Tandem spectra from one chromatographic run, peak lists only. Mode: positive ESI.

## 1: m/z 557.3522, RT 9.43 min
# mass	Int.
287.018	9
303.136	14
321.033	9
322.039	7
383.091	4
414.055	4
415.113	4
427.293	5
441.181	5
447.140	5
459.110	5
512.273	4
513.109	13
514.985	4
524.987	37
525.997	30
526.946	7
538.184	7
539.008	100
540.008	35
540.981	7
541.287	5

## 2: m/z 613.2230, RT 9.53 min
# mass	Int.
183.163	16
233.173	15
243.222	21
261.151	16
262.180	8
273.147	18
279.201	100
280.247	21
291.151	9
297.205	49
298.118	8
405.140	15
425.197	37
426.177	8
451.082	10
453.120	72
454.138	19
569.177	15
575.433	18
577.109	10
593.415	61
594.297	22

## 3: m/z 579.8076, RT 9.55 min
# mass	Int.
259.021	13
283.103	3
327.112	5
343.131	22
344.102	4
345.099	5
379.186	6
435.143	24
436.268	2
443.155	7
444.194	4
463.086	3
501.183	21
502.184	2
519.204	100
520.150	11
563.153	32
564.117	2

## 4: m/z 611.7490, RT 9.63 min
# mass	Int.
183.137	20
195.022	9
220.959	10
233.187	16
243.182	42
251.253	19
261.106	29
278.932	8
279.175	100
280.231	17
296.191	10
297.148	23
340.147	8
399.303	11
423.432	8
433.203	14
437.231	12
443.147	7
453.260	9
575.415	21
593.341	43
594.326	38

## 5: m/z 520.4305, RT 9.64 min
# mass	Int.
184.018	100
185.049	6
502.246	72
503.274	25
504.244	3

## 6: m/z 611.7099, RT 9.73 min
# mass	Int.
289.178	11
330.112	8
332.101	100
333.145	21
334.183	17
346.104	13
415.147	35
416.147	13
425.159	14
433.132	17
453.160	15
454.269	7
481.183	8
499.153	29
500.219	15
525.184	9
539.187	17
551.265	12
592.258	22
593.047	31
593.381	11
594.140	7

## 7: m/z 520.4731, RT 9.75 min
# mass	Int.
183.996	80
185.137	3
279.037	2
287.020	3
317.085	3
332.132	3
416.168	5
421.232	3
431.429	4
432.216	8
443.134	3
460.199	2
461.185	3
501.187	6
502.285	100
503.231	19
504.091	4
504.271	2
511.116	3

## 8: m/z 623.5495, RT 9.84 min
# mass	Int.
241.168	49
269.143	29
287.120	66
369.054	21
413.189	37
414.023	17
415.059	16
423.147	69
431.178	100
432.121	29
445.030	26
447.075	17
477.217	36
495.149	20
551.166	19
569.165	43
587.143	22
590.257	16
604.291	56
605.099	75
606.143	21
607.046	20

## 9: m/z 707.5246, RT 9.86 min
# mass	Int.
259.024	7
281.134	5
283.138	6
377.081	11
427.197	8
453.182	25
454.122	7
469.179	15
471.149	10
472.180	5
501.176	58
502.200	19
517.247	5
519.183	54
520.257	18
645.170	9
661.186	6
663.200	20
664.189	7
689.200	100
690.199	39
691.173	7

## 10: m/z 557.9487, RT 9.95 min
# mass	Int.
169.066	9
183.115	8
187.135	10
229.057	21
337.178	12
371.202	17
395.271	8
401.374	12
409.267	9
415.231	16
419.261	8
423.287	8
433.337	15
441.310	9
445.321	9
473.263	10
474.376	8
503.282	10
521.404	75
522.383	24
539.397	100
540.299	31

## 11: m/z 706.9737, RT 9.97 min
# mass	Int.
259.082	10
281.118	35
283.193	8
381.134	12
425.133	13
453.094	10
469.127	100
470.113	18
471.111	17
501.191	32
502.176	10
517.177	91
518.202	29
519.228	65
520.186	18
563.139	18
569.160	18
661.225	28
662.216	11
663.207	16
689.132	89
690.175	37

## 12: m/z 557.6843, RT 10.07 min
# mass	Int.
181.073	7
187.166	8
199.083	17
286.720	13
287.117	100
305.107	10
327.138	8
371.198	68
383.154	23
409.075	17
415.200	17
441.172	19
459.158	9
479.231	9
506.263	8
513.076	8
523.175	25
525.019	10
527.118	54
538.219	21
539.007	32
541.275	9

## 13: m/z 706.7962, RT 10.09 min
# mass	Int.
281.120	29
282.055	6
325.064	5
343.095	8
381.199	7
425.185	23
426.194	6
469.124	100
470.125	26
471.136	12
501.174	17
517.210	70
518.178	27
519.234	24
520.239	10
563.188	11
564.199	6
569.195	11
661.174	52
662.178	18
663.214	6
689.154	15

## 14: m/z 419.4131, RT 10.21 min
# mass	Int.
127.066	13
145.108	11
146.965	23
159.089	28
173.084	22
177.141	18
185.087	12
187.129	100
188.073	14
202.984	13
205.112	10
220.976	11
229.195	92
241.142	11
257.078	12
275.147	70
293.124	15
310.116	12
321.066	30
385.118	12
401.247	24
403.164	19

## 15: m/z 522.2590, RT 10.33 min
# mass	Int.
184.040	100
185.055	7
417.256	6
433.285	23
434.280	7
435.189	3
461.279	4
504.275	75
505.315	20

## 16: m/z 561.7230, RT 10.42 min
# mass	Int.
293.252	13
307.284	13
399.307	15
405.322	17
413.358	33
417.412	22
419.396	19
431.356	65
432.364	20
433.366	40
435.368	29
445.404	31
446.352	12
449.267	27
507.403	11
517.176	36
525.383	98
525.608	12
526.415	45
543.445	100
544.416	24
545.330	15

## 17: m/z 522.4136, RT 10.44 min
# mass	Int.
183.999	42
287.106	3
301.104	3
377.128	4
389.215	4
394.777	3
397.163	4
410.359	3
423.129	3
433.095	3
434.123	3
434.313	4
463.202	4
465.157	3
475.158	3
476.958	5
486.159	3
489.096	5
503.369	6
504.290	100
505.265	21
506.268	7

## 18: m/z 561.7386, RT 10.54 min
# mass	Int.
307.251	11
319.253	12
399.371	10
405.359	11
413.378	17
417.380	16
419.474	11
431.400	37
432.331	13
433.447	17
435.270	17
445.393	20
446.415	13
449.346	16
463.288	12
507.463	11
517.186	12
519.160	100
525.375	66
526.347	21
543.393	56
544.360	31

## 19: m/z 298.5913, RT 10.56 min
# mass	Int.
137.007	11
167.106	17
180.044	59
181.134	23
184.991	20
201.120	14
219.063	37
220.006	16
241.150	13
241.998	11
243.094	14
243.282	12
261.123	25
262.024	12
263.211	14
268.289	57
270.317	25
277.104	78
278.179	83
279.149	64
280.023	100
287.022	12

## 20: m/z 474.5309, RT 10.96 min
# mass	Int.
179.040	2
236.117	6
306.968	2
331.172	3
344.276	3
391.164	2
411.146	3
419.253	3
425.233	2
429.324	3
437.324	7
438.231	3
439.260	7
441.282	5
442.332	2
455.296	21
456.322	100
457.340	27
458.400	5

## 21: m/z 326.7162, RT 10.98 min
# mass	Int.
133.137	6
135.082	6
142.126	14
184.206	10
186.187	100
189.154	6
203.241	5
226.178	9
231.166	23
232.959	7
249.217	26
251.209	8
261.115	7
266.204	8
267.000	5
268.334	9
271.144	16
284.265	27
289.105	6
307.246	9
308.231	64
309.249	23

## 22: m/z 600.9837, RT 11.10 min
# mass	Int.
185.066	6
202.977	4
229.062	8
265.056	4
297.105	4
353.063	5
409.108	11
415.136	4
425.169	67
426.170	14
441.174	13
443.276	4
457.200	10
521.341	4
525.158	4
563.347	6
564.431	4
569.167	100
570.161	26
580.981	4
581.211	4
582.360	10

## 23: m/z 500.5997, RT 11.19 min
# mass	Int.
200.057	3
236.115	7
247.050	3
370.302	11
373.180	3
387.045	2
417.153	2
419.216	27
420.210	3
421.194	9
422.132	3
469.243	10
470.259	2
481.268	11
482.332	100
483.358	29
484.241	7
484.480	3
485.226	5

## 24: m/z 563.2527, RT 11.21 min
# mass	Int.
259.015	100
259.981	17
267.053	8
335.115	22
385.218	7
389.428	7
391.209	6
404.303	7
413.292	6
425.081	8
427.190	44
428.065	9
463.293	31
465.178	7
474.116	7
477.053	9
504.234	7
519.120	9
544.282	24
545.176	11
546.322	12
561.329	44

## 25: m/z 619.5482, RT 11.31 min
# mass	Int.
499.292	100
500.286	27
501.306	6
515.217	3
539.276	12
540.281	3

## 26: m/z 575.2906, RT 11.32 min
# mass	Int.
239.037	3
319.185	2
353.115	2
411.211	3
412.251	4
455.312	100
456.280	19
456.418	3
471.209	4
472.416	3
495.277	37
496.336	8
557.155	2

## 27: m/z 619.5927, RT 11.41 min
# mass	Int.
265.077	3
309.074	2
443.230	3
499.300	100
500.315	30
501.247	3
539.255	18
540.274	3
602.329	2

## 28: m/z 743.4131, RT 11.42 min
# mass	Int.
229.065	70
329.217	11
336.934	26
337.198	22
338.033	10
396.834	7
414.799	10
497.161	39
505.017	8
505.276	14
515.184	8
523.263	32
564.648	10
565.246	100
566.256	20
582.937	9
665.227	9
707.288	12
723.233	8
725.284	44
725.940	33
726.213	9

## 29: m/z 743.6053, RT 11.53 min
# mass	Int.
229.103	61
329.106	23
337.284	28
395.220	28
429.159	23
447.137	31
469.257	21
523.198	32
555.182	30
564.889	35
565.280	64
565.690	23
581.207	40
609.307	22
661.573	23
707.388	24
709.147	21
723.328	31
724.383	100
725.247	87
725.481	24
726.199	65

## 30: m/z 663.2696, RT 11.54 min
# mass	Int.
229.090	71
230.021	8
336.122	11
455.487	6
455.822	8
456.241	12
456.484	13
456.694	21
457.159	65
457.832	16
458.269	8
481.156	6
543.279	100
543.565	7
544.258	44
545.360	8
549.219	10
551.218	15
552.174	7
607.233	15
644.128	7
645.183	13

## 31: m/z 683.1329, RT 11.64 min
# mass	Int.
251.151	5
339.129	16
359.227	7
419.238	30
420.121	5
437.232	8
453.211	49
454.267	15
455.227	7
479.258	41
480.200	10
507.186	18
567.204	100
568.187	29
569.272	11
577.386	10
621.245	86
622.276	40
623.245	20
624.276	7
663.293	13
664.225	7

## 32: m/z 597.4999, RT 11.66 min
# mass	Int.
209.057	10
352.269	8
369.186	77
371.159	15
377.206	36
378.230	19
415.175	49
416.174	17
437.184	100
438.274	25
439.179	8
493.239	18
533.237	12
537.289	86
538.219	34
550.054	8
560.432	24
578.365	65
579.255	32
580.210	23
580.398	25
581.265	9

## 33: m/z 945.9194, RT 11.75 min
# mass	Int.
369.212	6
371.116	15
531.215	100
532.205	23
557.331	4
630.283	3
657.372	4
717.312	51
718.273	16
725.323	4
783.398	7
784.545	3
785.332	15
786.321	7
841.496	8
842.480	6
885.475	41
886.453	19
887.416	5

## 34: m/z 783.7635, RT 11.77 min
# mass	Int.
283.090	13
327.084	26
335.118	18
336.262	5
345.158	5
395.245	9
409.139	24
410.118	9
427.155	100
428.161	21
429.167	5
453.109	8
471.128	93
472.110	22
623.242	5
639.261	27
640.239	15
641.304	8
669.320	8
765.245	22
765.374	5
767.379	6

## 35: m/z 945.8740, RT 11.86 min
# mass	Int.
369.186	7
371.111	17
441.206	9
442.199	13
443.193	7
531.207	100
532.214	27
557.213	8
629.163	7
630.177	9
631.163	19
717.329	54
718.289	13
767.305	11
783.447	14
784.420	5
785.312	18
786.361	7
841.476	10
842.519	7
885.414	51
886.477	20

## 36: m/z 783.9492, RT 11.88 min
# mass	Int.
297.055	13
343.090	35
395.206	49
396.179	14
409.126	19
411.216	39
413.240	13
427.222	16
463.191	23
483.190	24
581.298	74
582.316	24
597.293	42
599.270	19
621.329	11
639.218	13
640.351	10
669.329	98
670.351	27
765.341	100
766.312	50
767.300	16

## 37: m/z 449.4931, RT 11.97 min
# mass	Int.
192.810	13
307.992	13
320.034	13
329.147	29
332.098	19
335.158	19
346.959	17
362.173	19
389.232	38
402.084	21
403.175	14
404.114	50
408.364	18
412.122	17
413.093	23
413.295	22
430.208	68
431.269	100
431.954	14
432.290	37
433.299	13
439.712	14

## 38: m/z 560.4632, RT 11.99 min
# mass	Int.
330.068	27
331.056	15
332.092	100
333.080	17
348.246	13
381.227	12
391.189	28
393.286	14
401.305	14
409.230	15
427.316	47
428.182	16
513.179	13
514.086	12
516.248	21
525.301	12
540.930	15
541.326	14
542.289	65
543.098	37
543.423	12
544.345	12

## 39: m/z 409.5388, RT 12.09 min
# mass	Int.
173.106	4
213.124	5
227.113	6
237.133	7
239.135	5
249.161	5
265.103	11
267.129	24
268.118	7
283.141	7
285.146	11
307.166	7
321.182	12
339.173	9
363.266	9
364.266	6
373.228	11
381.246	6
390.279	4
391.255	100
392.245	18
393.286	5

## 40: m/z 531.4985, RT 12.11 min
# mass	Int.
228.954	48
247.071	20
279.038	22
318.050	19
377.204	26
397.302	78
415.238	24
447.142	19
449.294	19
473.164	23
486.230	33
490.098	19
495.238	38
496.340	28
511.574	25
512.264	100
513.093	83
513.353	28
514.262	92
514.784	21
515.180	37
522.127	26

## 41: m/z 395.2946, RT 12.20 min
# mass	Int.
251.147	28
252.166	9
253.184	17
267.151	7
269.175	50
270.203	7
271.183	10
283.195	9
293.182	41
294.117	8
297.176	8
307.232	21
308.230	7
311.184	94
312.200	27
325.214	17
335.243	10
337.296	7
375.253	20
376.251	8
377.286	100
378.314	26

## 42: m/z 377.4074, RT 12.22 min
# mass	Int.
142.042	14
155.004	10
157.111	62
159.137	74
171.112	100
172.076	9
185.043	15
197.113	39
199.126	11
209.095	16
211.108	11
223.095	13
249.087	42
250.176	20
251.115	51
252.205	12
253.139	39
279.160	11
291.150	9
293.162	30
305.195	9
307.191	10

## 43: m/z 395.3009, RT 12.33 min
# mass	Int.
140.052	12
199.087	10
217.112	13
223.102	11
241.053	11
251.148	20
253.164	9
268.160	16
269.114	26
271.077	9
293.184	30
299.272	12
307.219	16
311.162	68
312.993	10
325.159	22
335.092	14
367.081	14
375.329	21
376.118	15
377.261	100
378.204	18

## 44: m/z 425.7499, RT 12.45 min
# mass	Int.
231.052	7
255.118	9
260.031	6
295.259	6
301.094	32
310.054	8
310.273	7
311.139	7
315.161	15
327.083	7
337.084	7
355.171	8
365.282	8
384.157	7
389.191	21
391.226	61
397.208	11
406.170	16
407.224	100
408.198	22
409.237	14
416.141	8

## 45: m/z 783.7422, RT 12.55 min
# mass	Int.
369.182	36
370.118	6
377.221	14
395.205	26
396.206	8
437.210	65
438.170	20
519.323	5
555.213	74
556.327	16
563.324	13
564.369	8
605.273	6
623.304	80
624.251	24
679.402	10
680.319	6
723.331	100
724.302	32
725.392	5
745.124	5
765.340	7

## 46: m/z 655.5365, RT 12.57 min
# mass	Int.
178.897	7
249.304	6
250.174	8
269.266	6
280.053	5
295.252	5
325.135	6
375.272	100
376.238	24
376.995	4
377.329	36
392.740	4
393.217	37
393.328	8
394.183	17
434.056	6
474.053	6
558.992	5
637.409	10
638.216	4
639.268	6
653.335	6

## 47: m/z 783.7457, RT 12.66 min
# mass	Int.
369.190	33
370.246	14
377.206	28
395.188	37
396.278	13
425.224	22
437.231	83
438.240	12
443.237	57
487.158	64
555.274	80
556.276	21
597.351	18
623.254	82
721.363	14
723.393	100
724.417	35
763.390	14
765.428	20
779.465	39
780.511	23
781.428	27

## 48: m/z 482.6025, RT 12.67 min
# mass	Int.
355.198	20
356.229	5
357.178	100
358.235	17
412.293	2
463.220	2
465.196	7

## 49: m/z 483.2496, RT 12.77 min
# mass	Int.
228.186	62
255.186	84
256.226	100
283.224	96
284.248	23
311.166	17
355.187	38
356.168	29
357.184	57
358.195	36
359.033	18
407.139	25
447.385	21
449.197	31
463.190	17
464.326	37
464.766	21
465.231	54
466.313	24
467.065	25
467.330	18
474.678	17

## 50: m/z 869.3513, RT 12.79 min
# mass	Int.
411.253	13
413.278	15
419.245	19
437.185	26
479.222	36
525.173	13
605.277	28
639.313	43
640.323	14
641.344	53
665.329	83
666.346	33
693.326	22
753.359	100
754.310	37
807.404	75
808.439	37
809.449	55
810.434	28
849.381	24
850.342	19
867.532	15

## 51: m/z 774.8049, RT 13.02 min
# mass	Int.
221.082	5
265.125	3
283.079	4
299.102	4
309.106	8
325.221	4
342.925	5
343.162	3
353.136	9
354.120	4
397.165	5
441.261	6
459.143	4
547.153	11
548.180	5
669.409	5
713.468	14
754.386	3
756.924	9
757.403	100
758.177	9
758.436	23

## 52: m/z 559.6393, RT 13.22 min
# mass	Int.
240.928	21
272.803	50
287.084	67
327.210	27
348.992	32
367.334	34
376.463	20
392.272	39
411.366	56
427.524	42
441.209	19
453.303	66
466.447	44
512.115	25
515.366	29
515.712	45
516.221	34
516.561	19
527.147	100
539.989	21
540.244	47
541.334	21

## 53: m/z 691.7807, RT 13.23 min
# mass	Int.
319.116	34
322.156	25
373.084	26
394.157	30
481.307	25
490.196	31
503.155	37
545.085	33
547.327	36
549.361	100
550.374	64
551.330	29
589.318	29
603.236	26
651.124	26
663.275	31
665.272	42
672.424	78
673.235	75
674.412	32
675.499	30
682.173	26

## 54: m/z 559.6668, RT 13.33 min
# mass	Int.
331.130	36
379.278	100
380.203	56
395.068	45
405.180	42
432.246	37
433.367	45
439.171	78
447.056	37
457.303	83
491.360	63
514.346	56
515.218	61
523.444	48
528.997	38
530.348	50
540.260	99
541.308	56
542.210	97
542.381	64
543.261	82
551.148	47

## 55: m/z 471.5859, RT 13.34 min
# mass	Int.
142.885	68
176.897	10
304.178	31
307.366	12
329.147	22
347.153	11
351.242	49
352.231	32
358.199	10
359.209	11
371.184	10
383.209	9
391.179	100
392.112	13
427.261	30
435.212	10
443.175	11
452.179	9
452.402	19
453.899	29
455.187	12
455.335	10

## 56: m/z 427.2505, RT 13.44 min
# mass	Int.
255.143	45
283.120	65
284.157	18
285.121	18
299.151	18
300.124	11
301.151	35
302.102	10
309.137	12
311.192	12
337.245	20
379.231	65
380.236	16
381.304	64
382.269	17
391.227	15
397.254	14
398.266	13
407.233	100
408.274	36
409.244	85
410.236	26

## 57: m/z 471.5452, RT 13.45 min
# mass	Int.
243.057	14
275.053	13
305.152	23
314.160	15
339.185	20
359.185	32
391.283	100
392.285	58
415.289	15
425.247	32
426.277	21
427.148	30
429.313	38
437.240	15
447.942	14
448.520	18
451.328	23
452.269	31
453.357	31
455.206	22
457.085	16
463.312	28

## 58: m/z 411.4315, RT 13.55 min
# mass	Int.
171.056	28
211.126	19
227.122	23
239.093	18
243.131	22
245.098	25
249.087	24
267.110	64
269.159	32
285.158	58
286.168	19
287.152	80
291.179	27
299.097	23
301.195	21
315.169	48
327.164	30
329.183	32
341.156	61
375.277	30
393.222	100
394.217	31

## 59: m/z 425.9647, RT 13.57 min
# mass	Int.
239.086	10
243.098	8
255.146	9
267.142	30
285.142	19
289.155	10
299.040	8
301.117	12
303.221	11
327.233	10
339.160	11
363.243	8
373.328	16
379.241	12
381.210	14
383.210	18
391.269	41
397.262	9
406.274	14
407.233	40
408.354	25
409.264	100

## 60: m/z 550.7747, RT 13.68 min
# mass	Int.
266.287	4
282.301	8
294.246	100
295.251	23
296.372	4
300.233	15
301.271	5
370.300	9
370.769	5
371.310	2
532.480	10
533.463	3

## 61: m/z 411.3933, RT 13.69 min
# mass	Int.
173.053	10
191.059	10
199.079	6
215.168	6
227.151	10
229.089	11
241.136	15
251.116	7
269.142	44
271.051	7
285.119	16
287.183	10
323.149	9
341.136	8
342.198	7
353.221	100
354.175	18
354.370	7
375.293	8
392.268	8
393.238	24
394.247	10

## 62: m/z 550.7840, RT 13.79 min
# mass	Int.
282.302	7
294.244	100
295.245	20
296.267	7
300.213	22
301.194	5
531.281	2
532.497	8
533.365	3
534.168	2

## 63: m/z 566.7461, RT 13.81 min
# mass	Int.
283.244	15
287.040	10
310.232	11
311.101	10
312.385	9
313.303	10
316.207	21
327.118	24
340.224	19
341.243	23
379.219	9
403.307	10
463.338	11
498.207	8
521.243	19
537.246	35
542.252	9
547.283	15
548.285	14
549.282	25
550.460	25
551.296	100

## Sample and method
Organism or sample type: Fungi
Acquired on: amaZon X
Preparation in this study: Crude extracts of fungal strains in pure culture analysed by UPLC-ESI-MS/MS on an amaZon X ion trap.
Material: crude extract of pure fungal culture
Setting: root endosphere isolate
Method: UPLC-ESI-MS/MS, amaZon X
Dataset: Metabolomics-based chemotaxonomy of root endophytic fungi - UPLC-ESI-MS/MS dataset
